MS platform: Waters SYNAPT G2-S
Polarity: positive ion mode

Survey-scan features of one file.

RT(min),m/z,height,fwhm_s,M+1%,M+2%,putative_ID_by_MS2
8.09,525.3154,2.3e4,21,84,-,
8.09,539.9877,2.0e4,30,80,-,
8.09,612.9017,1.8e4,26,70,-,
8.09,623.3699,1.6e4,26,-,-,
8.09,554.6662,1.5e4,17,85,-,
8.09,634.9154,1.3e4,26,74,-,
8.09,582.3740,1.3e4,44,-,-,
8.09,569.6760,1.1e4,30,-,-,
8.09,798.4917,1.0e4,14,-,-,
8.09,604.3891,9.9e3,17,-,-,
8.09,584.3493,9.5e3,42,-,-,
8.09,139.9882,8.3e3,137,-,-,
8.09,670.4264,5.1e3,26,-,-,
8.17,527.3277,1.3e5,21,51,-,
8.17,549.3380,1.2e5,30,54,-,
8.17,571.3537,8.8e4,16,56,-,
8.17,688.4263,7.7e4,21,74,-,
8.17,710.4392,5.8e4,17,67,-,
8.17,481.2900,3.5e4,9,69,-,
8.17,466.6142,3.2e4,25,75,-,
8.17,732.4522,3.2e4,21,75,-,
8.17,574.0133,2.5e4,26,85,-,
8.17,495.9652,2.4e4,21,87,-,
8.17,685.9482,2.2e4,25,83,-,
8.17,510.6399,2.1e4,21,76,-,
8.17,588.6875,2.1e4,39,88,-,
8.17,707.9588,1.7e4,42,-,-,
8.17,754.9667,1.4e4,17,-,-,
8.17,603.6967,1.3e4,39,-,-,
8.17,699.4438,1.2e4,42,-,-,
8.17,729.9717,1.0e4,39,-,-,
8.17,569.3775,1.0e4,21,-,-,
8.17,618.3736,8.5e3,39,-,-,
8.17,560.3632,7.9e3,21,-,-,
8.17,721.4597,6.9e3,21,-,-,
8.17,100.9573,5.1e3,103,-,-,
8.17,594.0173,5.0e3,30,-,-,
8.17,579.6770,4.6e3,38,-,-,
8.23,644.4005,1.4e5,17,69,-,
8.23,505.3142,1.2e5,26,48,-,
8.23,483.3019,1.0e5,12,52,-,
8.23,666.4131,9.9e4,17,70,-,
8.23,529.9866,4.3e4,30,81,-,
8.23,544.6623,4.1e4,17,77,-,
8.23,641.9221,3.7e4,26,66,-,
8.23,783.4856,3.5e4,25,72,-,
8.23,559.3362,3.1e4,30,85,-,
8.23,451.9390,2.6e4,21,65,-,
8.23,663.9359,2.5e4,26,71,-,
8.23,535.3153,2.4e4,12,-,-,
8.23,805.4995,2.2e4,21,77,-,
8.23,633.4078,2.2e4,26,69,-,
8.23,674.4020,1.9e4,16,65,-,
8.23,652.8906,1.5e4,16,73,-,
8.23,655.4202,1.5e4,21,-,-,
8.23,677.4348,1.3e4,25,81,-,
8.23,637.7192,1.3e4,39,-,-,
8.23,828.0099,1.1e4,34,-,-,
8.23,849.5253,8.0e3,35,-,-,
8.23,549.9898,7.6e3,25,-,-,
8.23,552.3461,5.2e3,16,-,-,
8.23,628.0409,4.9e3,33,-,-,
8.23,657.3932,4.6e3,38,-,-,
8.29,600.3747,1.9e5,21,61,-,
8.29,578.3617,1.7e5,13,-,-,
8.29,622.3876,1.4e5,21,66,-,
8.29,739.4601,7.8e4,21,69,-,
8.29,500.6370,5.7e4,21,78,-,
8.29,608.3667,5.5e4,25,-,-,
8.29,515.3122,5.2e4,21,72,-,
8.29,761.4729,4.6e4,21,81,-,
8.29,485.9615,4.6e4,21,74,-,
8.29,593.6947,2.8e4,25,-,-,
8.29,608.0362,2.7e4,21,-,-,
8.29,620.4109,2.3e4,12,-,-,
8.29,589.3838,2.2e4,25,-,-,
8.29,736.9815,2.2e4,30,81,-,
8.29,611.3949,2.0e4,21,65,-,
8.29,491.2908,1.9e4,42,-,-,
8.29,622.7101,1.7e4,44,112,-,
8.29,747.4530,1.5e4,30,76,-,
8.29,728.4679,1.5e4,25,-,-,
8.29,606.3817,1.4e4,17,-,-,
8.29,758.9951,1.4e4,25,-,-,
8.29,608.7035,1.4e4,39,-,-,
8.29,516.3110,1.2e4,21,-,-,
8.29,598.6884,8.9e3,42,-,-,
8.29,771.4662,7.4e3,51,-,-,
8.29,606.7180,6.9e3,17,-,-,
8.38,673.4214,1.8e5,14,66,-,
8.38,556.3484,1.8e5,21,55,-,
8.38,534.3354,1.8e5,14,-,-,
8.38,695.4338,1.3e5,21,67,-,
8.38,717.4472,8.2e4,26,72,-,
8.38,549.6693,5.2e4,26,-,-,
8.38,564.0095,4.7e4,21,136,-,
8.38,471.2861,4.5e4,21,76,-,
8.38,812.5070,3.5e4,21,88,-,
8.38,692.9556,3.4e4,26,76,-,
8.38,578.6838,3.0e4,39,95,-,
8.38,703.4232,2.4e4,16,65,-,
8.38,714.9689,2.3e4,26,-,-,
8.38,684.4417,2.2e4,26,-,-,
8.38,834.5166,2.2e4,38,84,-,
8.38,562.3548,1.8e4,35,-,-,
8.38,642.0557,1.7e4,34,116,-,
8.38,706.4566,1.6e4,25,-,-,
8.38,682.4102,1.3e4,18,-,-,
8.38,671.4077,1.2e4,39,-,-,
8.38,683.4168,1.0e4,60,-,-,
8.38,577.3646,9.3e3,30,-,-,
8.38,820.4996,8.1e3,34,-,-,
8.38,686.4176,8.0e3,43,-,-,
8.38,647.3865,7.7e3,39,-,-,
8.38,633.0450,7.1e3,34,-,-,
8.44,629.3953,2.6e5,21,63,-,
8.44,651.4082,2.1e5,21,65,-,
8.44,746.4678,9.1e4,18,81,-,
8.44,768.4814,7.8e4,18,77,-,
8.44,519.9837,7.4e4,21,101,-,
8.44,626.9174,5.8e4,25,-,-,
8.44,534.6586,5.6e4,30,83,-,
8.44,790.4942,4.5e4,21,85,-,
8.44,505.6434,4.4e4,21,-,-,
8.44,598.0322,4.3e4,18,92,-,
8.44,612.7074,3.4e4,21,99,-,
8.44,627.3831,2.4e4,30,100,-,
8.44,766.5029,2.2e4,21,-,-,
8.44,735.4734,2.1e4,23,-,-,
8.44,757.4874,1.8e4,25,-,-,
8.44,638.3839,1.7e4,21,-,-,
8.44,776.4752,1.7e4,30,74,-,
8.44,656.7321,1.4e4,39,103,-,
8.44,788.0151,1.4e4,25,-,-,
8.44,798.4837,1.4e4,47,-,-,
8.44,639.3919,1.1e4,55,-,-,
8.44,727.4424,9.0e3,60,-,-,
8.44,829.5101,8.7e3,43,-,-,
8.44,807.5251,7.4e3,34,-,-,
8.44,252.1627,6.2e3,35,-,-,
8.44,625.3757,6.0e3,43,-,-,
8.44,230.1495,5.6e3,30,-,-,
8.52,568.3381,5.9e5,25,-,-,LPC 22:6; C30H50NO7P [M+H]+
8.52,585.3696,2.3e5,14,61,-,
8.52,607.3821,1.9e5,18,59,-,
8.52,702.4420,1.8e5,14,72,-,
8.52,724.4552,1.3e5,26,73,-,
8.52,554.0063,5.7e4,23,91,-,
8.52,568.6819,5.7e4,23,89,-,
8.52,582.8916,5.1e4,14,-,-,
8.52,490.6329,5.0e4,26,80,-,
8.52,475.9581,4.7e4,23,-,-,
8.52,583.3565,4.0e4,30,91,-,
8.52,841.5272,3.7e4,30,78,-,
8.52,722.4783,3.5e4,14,-,-,
8.52,646.7305,2.3e4,26,95,-,
8.52,711.4358,1.9e4,30,-,-,
8.52,661.4067,1.7e4,109,91,-,
8.52,733.4504,1.5e4,48,-,-,
8.52,594.3583,1.5e4,23,-,-,
8.52,676.4146,1.1e4,25,-,-,
8.52,785.4844,1.1e4,52,-,-,
8.52,665.4107,1.1e4,23,-,-,
8.52,189.1486,9.6e3,60,-,-,
8.52,281.1834,7.9e3,47,-,-,
8.52,690.7553,7.7e3,38,125,-,
8.52,654.4118,6.2e3,30,-,-,
8.59,544.3378,7.9e5,18,-,-,LPC 20:4; C28H50NO7P [M+H]+
8.59,658.4160,2.3e5,13,68,-,
8.59,680.4294,1.9e5,21,74,-,
8.59,563.3559,1.7e5,21,-,-,
8.59,541.3432,1.5e5,13,54,-,
8.59,775.4887,9.2e4,13,80,-,
8.59,797.5017,7.9e4,26,74,-,
8.59,655.9375,6.2e4,13,-,-,
8.59,539.3307,5.6e4,21,81,-,
8.59,819.5150,4.6e4,26,86,-,
8.59,617.3800,3.7e4,21,95,-,
8.59,647.4233,3.7e4,21,-,-,
8.59,632.0546,2.6e4,26,97,-,
8.59,615.7264,1.5e4,39,-,-,
8.59,595.3672,1.0e4,70,-,-,
8.59,710.1043,7.5e3,35,-,-,
8.67,614.3898,2.7e5,13,63,-,
8.67,636.4026,2.5e5,25,64,-,
8.67,731.4624,1.6e5,13,76,-,
8.67,753.4748,1.2e5,21,71,-,
8.67,573.3528,6.8e4,27,83,-,
8.67,509.9803,6.7e4,25,77,-,
8.67,633.9246,6.6e4,13,-,-,
8.67,588.0282,5.3e4,21,96,-,
8.67,524.6556,5.2e4,16,86,-,
8.67,666.4069,5.1e4,13,44,-,
8.67,750.9967,3.9e4,25,-,-,
8.67,602.7037,3.7e4,16,90,-,
8.67,848.5348,3.7e4,13,86,-,
8.67,720.4711,3.2e4,25,-,-,
8.67,625.4108,3.1e4,13,-,-,
8.67,740.4511,2.0e4,13,-,-,
8.67,645.3902,2.0e4,16,-,-,
8.67,666.0783,1.9e4,56,-,-,
8.67,664.4228,1.8e4,16,-,-,
8.67,145.1225,1.5e4,86,-,-,
8.67,666.7423,1.2e4,46,-,-,
8.67,680.7517,1.2e4,21,105,-,
8.67,649.7488,1.2e4,25,-,-,
8.67,203.1640,1.1e4,69,-,-,
8.67,621.3830,9.9e3,30,-,-,
8.67,259.1702,7.8e3,47,-,-,
8.67,821.5431,7.4e3,25,-,-,
8.67,237.1575,6.9e3,39,-,-,
8.67,777.5183,6.9e3,30,-,-,
8.73,592.3767,2.3e5,18,-,-,
8.73,687.4365,2.1e5,13,71,-,
8.73,709.4491,1.9e5,22,73,-,
8.73,622.3813,7.1e4,13,-,-,
8.73,544.0024,6.6e4,13,-,-,
8.73,804.5084,6.4e4,22,88,-,
8.73,559.0122,5.4e4,27,-,-,
8.73,826.5216,4.7e4,22,55,-,
8.73,707.4716,4.2e4,27,-,-,
8.73,622.0510,3.8e4,18,-,-,
8.73,636.7253,3.2e4,27,95,-,
8.73,651.7355,2.5e4,30,66,-,
8.73,696.4248,2.2e4,18,-,-,
8.73,620.3978,2.0e4,16,-,-,
8.73,718.4380,1.8e4,22,-,-,
8.73,159.1382,1.8e4,75,-,-,
8.73,685.7575,1.5e4,25,-,-,
8.73,635.0729,1.2e4,25,-,-,
8.73,700.1013,1.2e4,52,-,-,
8.73,715.1087,8.2e3,21,-,-,
8.73,700.7651,7.5e3,46,-,-,
8.73,288.1910,7.2e3,30,-,-,
8.73,712.4552,7.0e3,16,-,-,
8.73,310.2041,5.8e3,30,-,-,
8.80,665.4230,2.4e5,13,70,-,
8.80,570.3633,1.9e5,16,-,-,
8.80,760.4833,1.0e5,18,77,-,
8.80,782.4957,8.7e4,22,46,-,
8.80,662.9448,6.6e4,13,-,-,
8.80,578.3547,6.3e4,22,-,-,
8.80,684.9579,5.8e4,16,73,-,
8.80,592.7002,5.3e4,16,92,-,
8.80,607.7101,4.2e4,22,-,-,
8.80,674.4134,2.5e4,16,-,-,
8.80,670.7487,2.1e4,68,110,-,
8.80,656.0746,1.9e4,35,126,-,
8.80,793.5134,1.6e4,35,-,-,
8.88,496.3385,5.6e6,18,-,-,LPC 16:0; C24H50NO7P [M+H]+
8.88,519.3267,1.7e5,27,-,-,
8.88,738.4704,1.2e5,22,78,-,
8.88,184.0734,8.1e4,27,-,-,
8.88,833.5304,5.2e4,22,-,-,
8.88,578.0248,3.7e4,27,-,-,
8.88,746.9592,2.0e4,18,-,-,
8.88,649.4117,1.0e4,27,-,-,
8.88,723.4518,1.0e4,43,-,-,
8.88,642.4050,1.0e4,35,-,-,
8.88,719.7805,7.2e3,22,-,-,
8.95,599.3849,1.7e5,13,28,-,
8.95,694.4440,1.7e5,25,75,-,
8.95,621.3972,1.5e5,18,-,-,
8.95,716.4571,1.3e5,18,-,-,
8.95,789.5034,6.6e4,18,-,-,
8.95,811.5155,5.7e4,18,-,-,
8.95,612.0479,3.9e4,22,104,-,
8.95,626.7231,2.9e4,22,97,-,
8.95,705.4655,2.9e4,30,-,-,
8.95,641.3985,2.1e4,30,83,-,
8.95,675.4193,2.1e4,75,80,-,
8.95,607.8741,2.0e4,18,-,-,
8.95,629.8862,1.9e4,22,82,-,
8.95,700.4460,1.6e4,34,-,-,
8.95,690.0953,1.5e4,56,118,-,
8.95,703.9373,9.7e3,34,-,-,
9.03,544.3355,1.6e5,18,-,-,
9.03,672.4311,1.5e5,14,34,-,
9.03,767.4905,8.4e4,18,77,-,
9.03,597.3723,3.6e4,27,92,-,
9.03,583.0314,3.3e4,23,65,-,
9.03,646.0699,2.1e4,23,122,-,
9.03,660.7452,1.7e4,39,105,-,
9.03,775.9799,1.7e4,73,-,-,
9.03,678.4400,1.2e4,34,-,-,
9.03,609.3817,9.3e3,48,-,-,
9.09,650.4178,1.3e5,18,-,-,
9.09,628.4052,1.2e5,13,30,-,
9.09,723.4638,1.0e5,27,71,-,
9.09,745.4782,9.0e4,22,-,-,
9.09,818.5249,4.0e4,22,78,-,
9.09,720.9870,3.6e4,13,-,-,
9.09,731.4534,3.0e4,16,-,-,
9.09,631.3942,2.9e4,18,-,-,
9.09,840.5360,2.9e4,25,-,-,
9.09,616.7190,2.5e4,18,-,-,
9.09,637.3883,2.3e4,35,-,-,
9.09,712.4664,2.1e4,22,-,-,
9.09,659.4055,1.9e4,18,-,-,
9.09,694.7678,1.3e4,66,-,-,
9.09,709.7769,1.1e4,35,-,-,
9.18,701.4515,9.9e4,25,45,-,
9.18,606.3922,9.0e4,25,-,-,
9.18,771.4827,6.9e4,13,50,-,
9.18,815.5074,5.2e4,13,-,-,
9.18,796.5107,5.0e4,25,79,-,
9.18,636.3949,3.4e4,21,-,-,
9.18,587.3686,2.7e4,16,-,-,
9.18,602.0444,2.4e4,21,104,-,
9.18,709.9393,2.3e4,43,96,-,
9.18,794.5335,2.2e4,22,-,-,
9.18,707.4552,1.7e4,22,-,-,
9.18,669.4180,1.7e4,56,-,-,
9.18,665.7511,1.5e4,21,-,-,
9.18,680.0922,1.3e4,34,-,-,
9.18,614.8799,1.3e4,16,88,-,
9.18,714.1135,1.0e4,52,-,-,
9.18,687.6798,9.4e3,18,-,-,
9.24,679.4386,8.5e4,16,-,-,
9.24,752.4836,5.7e4,22,-,-,
9.24,774.4988,5.3e4,18,-,-,
9.24,727.4562,4.9e4,18,-,-,
9.24,684.4356,4.8e4,16,40,-,
9.24,687.9254,2.0e4,52,100,-,
9.24,750.5044,1.9e4,30,-,-,
9.24,665.9126,1.8e4,47,-,-,
9.24,650.7423,1.6e4,22,-,-,
9.24,699.7722,1.2e4,25,-,-,
9.24,681.4111,1.1e4,36,-,-,
9.30,730.4718,5.8e4,22,-,-,
9.30,635.4114,5.2e4,16,-,-,
9.30,657.9273,4.4e4,16,-,-,
9.30,847.5443,2.2e4,22,90,-,
9.30,621.3882,2.1e4,34,-,-,
9.30,760.9731,1.7e4,47,-,-,
9.30,643.8994,1.5e4,30,105,-,
9.30,684.4206,1.4e4,27,-,-,
9.30,684.7645,1.0e4,22,137,-,
9.30,748.1338,8.0e3,22,-,-,
9.30,734.1282,8.0e3,22,-,-,
9.39,708.4550,4.8e4,25,-,-,
9.39,781.5036,3.5e4,25,-,-,
9.39,738.4631,3.0e4,60,59,-,
9.39,133.0863,2.4e4,91,-,-,
9.39,729.4612,2.2e4,48,-,-,
9.39,716.9446,1.6e4,23,-,-,
9.39,653.4064,1.6e4,112,-,-,
9.39,147.1019,1.5e4,78,-,-,
9.39,697.4503,1.5e4,27,-,-,
9.39,191.1277,1.5e4,87,-,-,
9.39,830.5291,1.4e4,39,-,-,
9.39,177.1122,1.4e4,82,-,-,
9.39,846.5354,1.3e4,60,-,-,
9.39,670.0865,1.1e4,43,-,-,
9.39,719.7779,9.6e3,39,-,-,
9.45,759.4923,3.8e4,23,-,-,
9.45,689.4266,2.6e4,38,55,86,
9.45,651.4017,2.3e4,43,-,-,
9.45,673.4185,2.1e4,52,-,-,
9.45,591.3825,2.1e4,44,-,-,
9.45,774.4867,1.9e4,60,77,-,
9.45,805.5043,1.8e4,73,-,-,
9.45,694.9325,1.7e4,52,-,-,
9.45,661.4159,1.7e4,30,-,-,
9.45,647.4025,1.7e4,57,-,-,
9.45,657.4072,1.6e4,18,-,-,
9.45,655.4136,1.6e4,39,-,-,
9.45,749.9692,1.5e4,48,-,-,
9.45,833.5312,1.5e4,65,-,-,
9.45,755.4847,1.5e4,43,-,-,
9.45,767.8147,1.3e4,34,-,-,
9.45,689.7682,1.0e4,22,-,-,
9.45,131.1070,9.7e3,78,-,-,
9.45,758.1416,9.4e3,52,-,-,
9.45,718.7841,9.4e3,43,111,-,
9.45,724.7787,9.0e3,25,-,-,
9.54,737.4721,3.6e4,30,-,-,
9.54,767.4826,3.0e4,44,-,-,
9.54,739.4576,3.0e4,57,-,-,
9.54,777.4838,3.0e4,13,-,-,
9.54,764.4784,2.5e4,52,-,-,
9.54,801.5019,2.4e4,34,81,65,
9.54,702.4368,2.3e4,44,-,-,
9.54,714.4479,2.2e4,56,-,-,
9.54,718.4476,2.2e4,57,-,-,
9.54,756.4708,2.1e4,55,60,-,
9.54,805.5184,2.1e4,38,-,-,
9.54,690.4353,2.0e4,18,-,-,
9.54,804.5140,1.9e4,57,-,-,
9.54,831.5232,1.9e4,48,-,-,
9.54,835.5221,1.8e4,60,72,-,
9.54,821.5255,1.7e4,60,-,-,
9.54,654.4057,1.6e4,61,-,-,
9.54,818.5153,1.5e4,51,86,-,
9.54,839.5420,1.5e4,52,-,-,
9.54,723.9513,1.5e4,57,-,-,
9.54,845.5320,1.4e4,68,-,-,
9.54,705.9410,1.4e4,48,-,-,
9.54,722.4426,1.4e4,18,-,-,
9.54,738.7949,1.4e4,39,-,-,
